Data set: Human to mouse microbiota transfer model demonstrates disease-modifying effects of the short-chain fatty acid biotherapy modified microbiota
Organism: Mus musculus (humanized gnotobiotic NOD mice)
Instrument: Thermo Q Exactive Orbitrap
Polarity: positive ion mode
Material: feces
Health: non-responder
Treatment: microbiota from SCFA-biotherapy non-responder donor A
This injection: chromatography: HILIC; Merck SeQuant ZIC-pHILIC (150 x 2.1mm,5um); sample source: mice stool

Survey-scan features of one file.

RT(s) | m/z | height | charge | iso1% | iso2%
322 | 310.0914 | 1.5e6 | - | - | -
322 | 313.1111 | 1.2e6 | - | - | -
323 | 235.1697 | 4.9e6 | - | - | -
323 | 193.1228 | 3.8e6 | - | - | -
323 | 341.1704 | 3.6e6 | - | - | -
323 | 271.1906 | 2.9e6 | - | - | -
323 | 274.1075 | 1.5e6 | - | - | -
323 | 394.1971 | 1.4e6 | - | - | -
323 | 373.1752 | 1.5e6 | - | - | -
323 | 285.1451 | 1.5e6 | - | - | -
323 | 443.2196 | 1.3e6 | - | - | -
323 | 411.3298 | 1.2e6 | - | - | -
324 | 329.1713 | 1.5e6 | - | - | -
325 | 365.1414 | 1.9e6 | - | - | -
325 | 105.0548 | 1.8e6 | - | - | -
325 | 421.2062 | 1.2e6 | - | - | -
326 | 223.1697 | 2.9e6 | - | - | -
326 | 364.1881 | 1.5e6 | - | - | -
328 | 316.1192 | 1.3e6 | - | - | -
328 | 409.2217 | 1.2e6 | - | - | -
329 | 284.1255 | 1.5e6 | - | - | -
331 | 301.1765 | 1.4e6 | - | - | -
333 | 385.2139 | 2.6e6 | - | - | -
333 | 348.1443 | 2.3e6 | - | - | -
333 | 455.3525 | 2.8e6 | 1 | 35 | -
333 | 471.3479 | 1.6e6 | - | - | -
333 | 316.1550 | 1.4e6 | - | - | -
334 | 121.0650 | 1.8e6 | - | - | -
334 | 291.1339 | 1.3e6 | - | - | -
334 | 138.0916 | 1.2e6 | - | - | -
335 | 326.1751 | 1.2e6 | - | - | -
337 | 332.1828 | 1.2e6 | - | - | -
338 | 556.2989 | 3.5e6 | 1 | 37 | -
338 | 240.0692 | 2.8e6 | - | - | -
338 | 359.2284 | 1.3e6 | - | - | -
338 | 212.1283 | 1.3e6 | - | - | -
338 | 367.2100 | 1.2e6 | - | - | -
339 | 285.0759 | 1.4e6 | - | - | -
339 | 276.1225 | 1.4e6 | - | - | -
339 | 246.0978 | 1.3e6 | - | - | -
339 | 335.1252 | 1.2e6 | - | - | -
340 | 541.2659 | 1.7e6 | - | - | -
341 | 171.1132 | 1.8e6 | - | - | -
341 | 392.1709 | 1.3e6 | - | - | -
341 | 360.1074 | 1.2e6 | - | - | -
342 | 355.1514 | 1.5e6 | - | - | -
342 | 192.0689 | 1.4e6 | - | - | -
342 | 318.1338 | 1.3e6 | - | - | -
343 | 267.1341 | 3.8e6 | - | - | -
343 | 339.1559 | 1.7e6 | - | - | -
343 | 301.0711 | 1.2e6 | - | - | -
343 | 248.0922 | 3.3e6 | - | - | -
343 | 262.1075 | 1.9e6 | - | - | -
343 | 251.1030 | 1.7e6 | - | - | -
343 | 393.1661 | 1.6e6 | - | - | -
343 | 384.1647 | 1.4e6 | - | - | -
343 | 290.1381 | 1.4e6 | - | - | -
343 | 215.0921 | 1.3e6 | - | - | -
343 | 412.1605 | 1.2e6 | - | - | -
344 | 320.1121 | 2.5e6 | - | - | -
344 | 242.1390 | 1.3e6 | - | - | -
345 | 459.3823 | 1.4e6 | - | - | -
345 | 299.1722 | 1.3e6 | - | - | -
347 | 271.0590 | 2.9e6 | - | - | -
347 | 356.1338 | 1.6e6 | - | - | -
349 | 111.0442 | 2.2e6 | - | - | -
349 | 226.1189 | 2.0e6 | - | - | -
349 | 422.1448 | 1.2e6 | - | - | -
351 | 100.0644 | 1.9e6 | - | - | -
351 | 231.0867 | 1.5e6 | - | - | -
351 | 558.4527 | 1.2e6 | - | - | -
351 | 100.0830 | 1.2e6 | - | - | -
352 | 473.3628 | 2.4e6 | - | - | -
352 | 224.1285 | 1.6e6 | - | - | -
352 | 87.0442 | 1.3e6 | - | - | -
352 | 300.1081 | 1.2e6 | - | - | -
353 | 271.1058 | 1.7e6 | - | - | -
353 | 491.3735 | 1.7e6 | - | - | -
354 | 649.9498 | 1.3e6 | - | - | -
354 | 171.0656 | 1.3e6 | - | - | -
354 | 100.0690 | 1.2e6 | - | - | -
355 | 126.0551 | 1.3e6 | - | - | -
357 | 213.0757 | 1.2e6 | - | - | -
357 | 427.3251 | 1.2e6 | - | - | -
359 | 501.2455 | 1.5e6 | - | - | -
360 | 369.1664 | 1.4e6 | - | - | -
360 | 405.1662 | 1.3e6 | - | - | -
360 | 332.1824 | 1.2e6 | - | - | -
361 | 240.1235 | 5.0e6 | - | - | -
361 | 351.1549 | 3.6e6 | - | - | -
361 | 302.2084 | 2.2e6 | - | - | -
361 | 229.1438 | 2.0e6 | - | - | -
361 | 549.2925 | 1.3e6 | - | - | -
361 | 271.1657 | 1.2e6 | - | - | -
362 | 184.0609 | 5.0e6 | - | - | -
362 | 281.1499 | 4.8e6 | - | - | -
362 | 240.0692 | 2.2e6 | - | - | -
362 | 363.1554 | 2.1e6 | - | - | -
362 | 144.1022 | 1.5e6 | - | - | -
362 | 335.1252 | 1.3e6 | - | - | -
362 | 448.1617 | 1.3e6 | - | - | -
362 | 306.1336 | 5.0e6 | - | - | -
362 | 355.1862 | 4.6e6 | 1 | 25 | -
362 | 556.2985 | 4.1e6 | 1 | 28 | -
362 | 325.1759 | 4.0e6 | 1 | 31 | -
362 | 350.1223 | 3.5e6 | - | - | -
362 | 312.1428 | 3.4e6 | - | - | -
362 | 295.1291 | 2.3e6 | - | - | -
362 | 249.1258 | 2.2e6 | - | - | -
362 | 437.1962 | 1.2e6 | - | - | -
362 | 460.2545 | 1.2e6 | - | - | -
362 | 453.3438 | 1.2e6 | - | - | -
362 | 178.0868 | 1.2e6 | - | - | -
362 | 393.1665 | 1.2e6 | - | - | -
362 | 329.1516 | 1.2e6 | - | - | -
363 | 195.1232 | 4.1e6 | - | - | -
363 | 241.0711 | 3.2e6 | - | - | -
363 | 354.1541 | 3.1e6 | - | - | -
363 | 278.1019 | 3.0e6 | - | - | -
363 | 266.1389 | 2.9e6 | - | - | -
363 | 273.0743 | 2.5e6 | - | - | -
363 | 346.1282 | 2.0e6 | - | - | -
363 | 302.1233 | 1.9e6 | - | - | -
363 | 359.2286 | 1.5e6 | - | - | -
363 | 310.1648 | 1.5e6 | - | - | -
363 | 345.1448 | 1.4e6 | - | - | -
363 | 246.1237 | 1.3e6 | - | - | -
363 | 346.1487 | 1.3e6 | - | - | -
363 | 421.2077 | 1.2e6 | - | - | -
363 | 287.1607 | 1.2e6 | - | - | -
364 | 342.1540 | 4.8e6 | - | - | -
364 | 239.1396 | 4.3e6 | - | - | -
364 | 336.1432 | 4.3e6 | - | - | -
364 | 364.1384 | 3.9e6 | - | - | -
364 | 280.1176 | 3.9e6 | - | - | -
364 | 198.0767 | 2.2e6 | - | - | -
364 | 198.1130 | 2.1e6 | - | - | -
364 | 332.1132 | 2.0e6 | - | - | -
364 | 152.0710 | 1.9e6 | - | - | -
364 | 396.1658 | 1.8e6 | - | - | -
364 | 404.1332 | 1.6e6 | - | - | -
364 | 344.1326 | 1.5e6 | - | - | -
364 | 421.1645 | 1.4e6 | - | - | -
365 | 324.1427 | 5.6e6 | - | - | -
365 | 294.0972 | 5.4e6 | - | - | -
365 | 233.1499 | 4.8e6 | - | - | -
365 | 268.1179 | 4.4e6 | - | - | -
365 | 282.1330 | 4.0e6 | - | - | -
365 | 292.1177 | 3.9e6 | - | - | -
365 | 237.1238 | 3.8e6 | - | - | -
365 | 362.1234 | 3.2e6 | - | - | -
365 | 284.1121 | 3.2e6 | - | - | -
365 | 308.1120 | 3.1e6 | - | - | -
365 | 231.1343 | 3.1e6 | - | - | -
365 | 188.1287 | 3.0e6 | - | - | -
365 | 240.0872 | 2.6e6 | - | - | -
365 | 282.0967 | 2.5e6 | - | - | -
365 | 286.1272 | 2.5e6 | - | - | -
365 | 116.0708 | 2.3e6 | - | - | -
365 | 408.1654 | 2.2e6 | - | - | -
365 | 201.0764 | 2.2e6 | - | - | -
365 | 397.1132 | 2.2e6 | - | - | -
365 | 274.1293 | 2.1e6 | - | - | -
365 | 262.1653 | 2.0e6 | - | - | -
365 | 381.1176 | 2.0e6 | - | - | -
365 | 398.1447 | 1.9e6 | - | - | -
365 | 306.0974 | 1.7e6 | - | - | -
365 | 276.0872 | 1.6e6 | - | - | -
365 | 378.1184 | 1.6e6 | - | - | -
365 | 305.1497 | 1.6e6 | - | - | -
365 | 259.1289 | 1.5e6 | - | - | -
365 | 298.1648 | 1.4e6 | - | - | -
365 | 293.1134 | 1.2e6 | - | - | -
365 | 354.1186 | 1.2e6 | - | - | -
365 | 301.1190 | 1.2e6 | - | - | -
365 | 342.1180 | 1.2e6 | - | - | -
366 | 338.1218 | 6.1e6 | - | - | -
366 | 114.0915 | 5.4e6 | - | - | -
366 | 258.1339 | 5.4e6 | - | - | -
366 | 266.1024 | 4.6e6 | - | - | -
366 | 316.1389 | 3.7e6 | - | - | -
366 | 222.0767 | 3.5e6 | - | - | -
366 | 238.1081 | 3.2e6 | - | - | -
366 | 325.0918 | 3.1e6 | - | - | -
366 | 328.1384 | 2.8e6 | - | - | -
366 | 326.1227 | 2.7e6 | - | - | -
366 | 270.1336 | 2.7e6 | - | - | -
366 | 288.1420 | 2.6e6 | - | - | -
366 | 250.1077 | 2.0e6 | - | - | -
366 | 260.1610 | 2.0e6 | - | - | -
366 | 206.0824 | 1.9e6 | - | - | -
366 | 325.1548 | 1.8e6 | - | - | -
366 | 319.1281 | 1.7e6 | - | - | -
366 | 361.1763 | 1.7e6 | - | - | -
366 | 324.1076 | 1.6e6 | - | - | -
366 | 302.1030 | 1.5e6 | - | - | -
366 | 220.0978 | 1.5e6 | - | - | -
366 | 223.1079 | 1.4e6 | - | - | -
366 | 333.1445 | 1.3e6 | - | - | -
367 | 226.1078 | 5.0e6 | - | - | -
